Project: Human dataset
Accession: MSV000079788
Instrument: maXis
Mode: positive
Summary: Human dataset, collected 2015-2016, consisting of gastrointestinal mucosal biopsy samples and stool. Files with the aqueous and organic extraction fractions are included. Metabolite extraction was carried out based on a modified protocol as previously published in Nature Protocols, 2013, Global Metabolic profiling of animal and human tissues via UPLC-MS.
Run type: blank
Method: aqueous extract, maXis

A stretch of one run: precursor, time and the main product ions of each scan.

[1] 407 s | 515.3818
strong (>30%): 515.3812
medium (5-30%): 101.0659 109.1030 149.9604 162.9003 164.9805 167.0669 178.9964 182.9994 184.9836 185.1216 194.9946 195.9956 196.9826 197.0075 214.9868 221.2212 230.9765 257.2394 276.1490 287.1299 299.1908 327.2147 337.1978 348.1623 354.2381 398.7498 512.3002

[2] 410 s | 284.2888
strong (>30%): 284.2881
medium (5-30%): 95.0781 96.0848 116.1024 126.9464 128.0777 134.0925 134.1153 135.0976 147.1158 149.1289 151.0230 153.1262 157.0912 158.1501 161.0908 169.1022 173.1219 177.1261 187.1438 199.1425 200.2029 202.8737 214.9768 228.8957 255.0855 266.2818 282.2145

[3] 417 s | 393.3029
strong (>30%): 393.3050
medium (5-30%): 134.0980 139.1409 149.0287 151.1897 158.9949 162.1301 163.1542 166.0986 188.0871 211.8222 219.2136 247.2103 254.0258 277.1364 281.1761 303.2357 308.2486 310.8785 323.2562 339.0251 349.1856 349.2345 351.1510 355.3165 357.2412 375.2097 391.2194

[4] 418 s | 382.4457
strong (>30%): 214.2571 382.4440
medium (5-30%): 97.0649 102.0688 116.9843 121.1005 123.1191 125.0988 131.0258 149.1387 150.0407 156.1423 158.1957 173.0758 183.0131 189.0151 208.0838 211.0967 212.2535 242.0925 250.0779 253.1110 273.1469 282.8205 343.2324 358.4144 363.1830 379.0042

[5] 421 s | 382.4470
strong (>30%): 382.4489
medium (5-30%): 96.9576 100.0788 138.1162 138.9773 144.0659 162.0572 202.1320 214.2587 221.2290 245.0901 251.0258 272.1074 277.2201 279.2725 286.0363 287.1704 294.3218 302.8017 312.3428 313.0950 317.2343 318.0456 321.8607 334.3213 335.9814 338.3166 366.1602

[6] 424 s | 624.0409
strong (>30%): 622.0381
medium (5-30%): 477.9977 540.0126
weak (<5%): 393.9756 558.0230

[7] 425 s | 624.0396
strong (>30%): 622.0352
medium (5-30%): 393.9738 477.9940 540.0107
weak (<5%): 558.0176

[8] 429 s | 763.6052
strong (>30%): 393.2969 394.3026
medium (5-30%): 159.9684 162.0491 175.1584 184.0807 185.8854 232.8904 236.9913 242.8441 252.9934 258.0039 269.8774 274.8835 281.1727 288.0819 290.7400 355.8922 392.3052 393.3846 395.3040 396.2867 446.8015 452.3776 453.8335 613.3394 623.2493 761.4890

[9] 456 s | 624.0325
strong (>30%): 622.0294
medium (5-30%): 477.9884 540.0049
weak (<5%): 475.9930 558.0152

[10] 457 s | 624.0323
strong (>30%): 622.0286
medium (5-30%): 477.9874 540.0046
weak (<5%): 393.9696 558.0175

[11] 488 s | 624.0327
strong (>30%): 622.0287
medium (5-30%): 477.9876 540.0039

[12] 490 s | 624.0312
strong (>30%): 622.0289
medium (5-30%): 540.0046
weak (<5%): 477.9883

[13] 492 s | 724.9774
strong (>30%): 683.9542 701.9595
medium (5-30%): 159.9730 160.9651 210.9574 248.9025 359.8019 399.1568 441.8062 459.7626 505.2105 528.0979 542.5662 544.7352 577.2739 582.0137 602.0283 603.0779 622.0281 638.8613 641.1849 644.0085 663.6813 681.9558 684.0681 702.9645 703.9559 713.9586

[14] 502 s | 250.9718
strong (>30%): 115.9585 133.9691
medium (5-30%): 82.9383 97.9898 99.9869 113.9637 113.9790 114.9828 115.9076 116.9619 117.9977 121.0678 134.9338 134.9916 146.9618 154.0157 155.0164 166.9534 167.9161 171.0146 173.0231 174.9028 188.9681 203.9394 210.1871 242.8651 244.9792 249.2224

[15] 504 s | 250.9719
strong (>30%): 115.9584 133.9692
medium (5-30%): 91.0531 98.9820 113.9613 114.9613 117.9549 118.0856 126.9353 131.0576 132.9577 134.9731 140.0026 143.9675 154.0009 155.9906 158.9338 168.0110 168.9303 170.9585 182.8835 188.9435 192.9123 195.1495 213.8862 218.9949 226.9492 227.0091

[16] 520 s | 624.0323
strong (>30%): 622.0286
medium (5-30%): 477.9881 540.0046
weak (<5%): 558.0138

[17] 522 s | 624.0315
strong (>30%): 622.0289
medium (5-30%): 477.9876 540.0048

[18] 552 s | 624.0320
strong (>30%): 622.0289
medium (5-30%): 540.0045
weak (<5%): 477.9893 558.0160

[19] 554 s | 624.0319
strong (>30%): 622.0286
medium (5-30%): 477.9877 540.0040
weak (<5%): 558.0153

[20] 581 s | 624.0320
strong (>30%): 622.0289
medium (5-30%): 540.0048
weak (<5%): 477.9892

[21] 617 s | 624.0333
strong (>30%): 622.0296
medium (5-30%): 477.9880 540.0050
weak (<5%): 558.0148

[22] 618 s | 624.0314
strong (>30%): 622.0286
medium (5-30%): 540.0049
weak (<5%): 558.0151

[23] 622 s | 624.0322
strong (>30%): 622.0289
medium (5-30%): 477.9880 540.0052
weak (<5%): 558.0157

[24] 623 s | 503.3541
strong (>30%): 503.3520
medium (5-30%): 136.0678 162.0566 164.1102 176.0696 187.8416 202.9399 218.0814 243.0979 277.2114 295.2205 299.1956 311.0313 314.0252 315.1845 328.1865 337.1265 341.2055 343.3632 357.2054 362.9613 387.1094 387.2032 393.2975 403.0226 406.9308 449.0517 500.3841

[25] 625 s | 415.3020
strong (>30%): 415.3010
medium (5-30%): 118.0815 132.1023 135.1119 136.0562 140.0334 148.9082 187.1176 202.9796 209.0450 229.1679 232.9538 262.0747 263.0987 264.2445 285.0497 295.1932 297.2835 299.1543 301.0999 301.1421 325.2081 327.2113 335.0094 350.7841 353.2418 398.3673 413.3173

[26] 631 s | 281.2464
strong (>30%): 149.0227
medium (5-30%): 91.0532 107.0822 111.0757 120.9521 121.0275 121.0998 145.8149 150.0258 152.0586 179.1372 181.1060 235.8785 254.1358 256.0629
weak (<5%): 71.0870 83.9044 98.9842 123.0797 141.0892 147.1163 154.1196 175.1477 197.1263 233.0843 233.1359 265.1468 279.1908

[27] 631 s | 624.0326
strong (>30%): 622.0287
medium (5-30%): 540.0041
weak (<5%): 477.9871 558.0143

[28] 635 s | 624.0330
strong (>30%): 622.0286
medium (5-30%): 477.9896 540.0058

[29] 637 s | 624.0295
strong (>30%): 622.0266
medium (5-30%): 477.9864 540.0033
weak (<5%): 558.0125

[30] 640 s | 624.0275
strong (>30%): 622.0237
medium (5-30%): 477.9843 540.0007
weak (<5%): 558.0097

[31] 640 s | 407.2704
strong (>30%): 327.2217 407.2686
medium (5-30%): 138.0464 143.9921 147.1192 149.0203 167.1009 180.0165 182.9785 185.1086 221.2222 229.1138 235.2378 242.2773 257.2126 264.9168 281.1663 287.7914 290.9665 294.3669 295.1472 297.1289 309.7841 340.3525 349.1064 351.1595 355.9435 385.7602

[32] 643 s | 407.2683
strong (>30%): 281.1695 407.2679
medium (5-30%): 102.0714 105.0673 115.0727 165.1504 169.0450 178.9904 184.8752 198.7700 201.0296 201.1592 209.1017 214.2522 222.1235 224.0473 248.9737 295.1467 296.1596 297.0042 298.1083 305.2516 327.2196 328.2132 360.2788 373.2220 375.1166 375.1856

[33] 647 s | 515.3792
strong (>30%): 515.3787
medium (5-30%): 111.0421 136.0551 137.1338 142.0229 145.1191 162.0509 164.9796 172.0330 178.9967 197.0042 198.9854 205.0197 209.0437 210.9829 213.0030 228.9968 231.0116 232.8734 240.2348 257.2380 258.2405 261.1016 295.1113 299.0453 303.1544 427.1688 513.2435

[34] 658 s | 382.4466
strong (>30%): 382.4482
medium (5-30%): 97.1240 102.0892 104.9876 114.0938 135.1168 145.1056 148.0658 149.1295 151.0753 153.0176 155.0865 163.1543 164.9318 167.1422 171.1180 197.1385 212.2368 214.2589 215.2582 227.8592 303.3069 304.3120 311.1495 325.2154 339.1909 339.3484 357.1732

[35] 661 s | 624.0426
strong (>30%): 622.0405
medium (5-30%): 477.9972 540.0148
weak (<5%): 393.9766 476.0017 558.0256

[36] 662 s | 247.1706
strong (>30%): 124.0887
medium (5-30%): 107.0646 116.9847 122.0741 125.0903 125.1126 131.0694 148.0862 149.0858 151.0289 160.0869 165.1183 166.1133 179.1379 189.1128 230.1423 234.8979

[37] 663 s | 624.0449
strong (>30%): 622.0394
medium (5-30%): 477.9961 540.0143
weak (<5%): 393.9765 476.0008 558.0244

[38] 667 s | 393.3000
strong (>30%): 393.3007
medium (5-30%): 134.0992 149.0233 281.1743
weak (<5%): 112.9891 131.0005 140.0016 142.9998 158.9930 163.0717 167.0332 168.0410 174.9834 180.1003 181.0513 185.0133 195.0653 213.0809 226.1138 238.0192 242.8520 251.1837 292.0586 307.1444 314.1758 332.0572 390.2005 391.2090

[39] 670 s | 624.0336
strong (>30%): 622.0305
medium (5-30%): 540.0065
weak (<5%): 477.9890 558.0155

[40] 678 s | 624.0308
strong (>30%): 622.0289
medium (5-30%): 477.9882 540.0052

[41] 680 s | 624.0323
strong (>30%): 622.0289
medium (5-30%): 477.9887 540.0055
weak (<5%): 475.9932 558.0161

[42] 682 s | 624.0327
strong (>30%): 622.0294
medium (5-30%): 477.9889 540.0054

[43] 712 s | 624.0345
strong (>30%): 622.0289
medium (5-30%): 477.9868 540.0056 558.0146

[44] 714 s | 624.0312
strong (>30%): 622.0288
medium (5-30%): 540.0053
weak (<5%): 477.9888

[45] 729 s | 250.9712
strong (>30%): 115.9591 133.9698
medium (5-30%): 99.9866 113.9612 114.9642 117.9594 128.8936 131.9743 134.9687 135.9772 137.9104 140.9948 146.9692 149.0368 149.9287 150.9133 152.9489 153.0006 165.0333 167.9195 170.9233 176.9516 206.9780 208.8869 213.9214 225.9744 228.1940 242.9447

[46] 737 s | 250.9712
strong (>30%): 115.9585 116.9616 133.9680
medium (5-30%): 99.9873 102.9472 113.9634 119.0001 123.9920 132.9785 135.9796 136.0654 137.9804 141.9925 155.0240 159.0142 159.9304 167.0155 185.9222 186.9186 190.9573 193.0478 205.9411 207.0223 208.9401 209.9396 210.9517 213.0848 247.0809

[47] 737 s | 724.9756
strong (>30%): 701.9604 703.9598
medium (5-30%): 368.8240 427.9290 447.8517 464.2833 467.7504 491.0634 497.9057 503.2781 509.6885 523.9177 538.0109 560.9779 563.2903 582.1318 592.0580 602.0172 622.0357 640.5563 655.9310 663.9504 681.9449 683.9439 684.9392 700.4636 711.9481 713.9476

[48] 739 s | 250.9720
strong (>30%): 115.9589
medium (5-30%): 97.9860 98.9881 100.9876 113.9630 114.9605 115.9099 117.9611 130.9212 133.9692 140.9947 141.9546 152.9446 162.0869 164.9771 168.9261 170.9533 177.9127 184.9649 185.9299 188.9656 192.9346 195.9169 198.8753 203.9350 204.9420 206.9779 209.9483

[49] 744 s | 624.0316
strong (>30%): 622.0281
medium (5-30%): 540.0051
weak (<5%): 477.9880 558.0145

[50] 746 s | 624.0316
strong (>30%): 622.0286
medium (5-30%): 540.0045
weak (<5%): 477.9882

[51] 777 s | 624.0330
strong (>30%): 622.0289
medium (5-30%): 477.9883 540.0049
weak (<5%): 558.0153
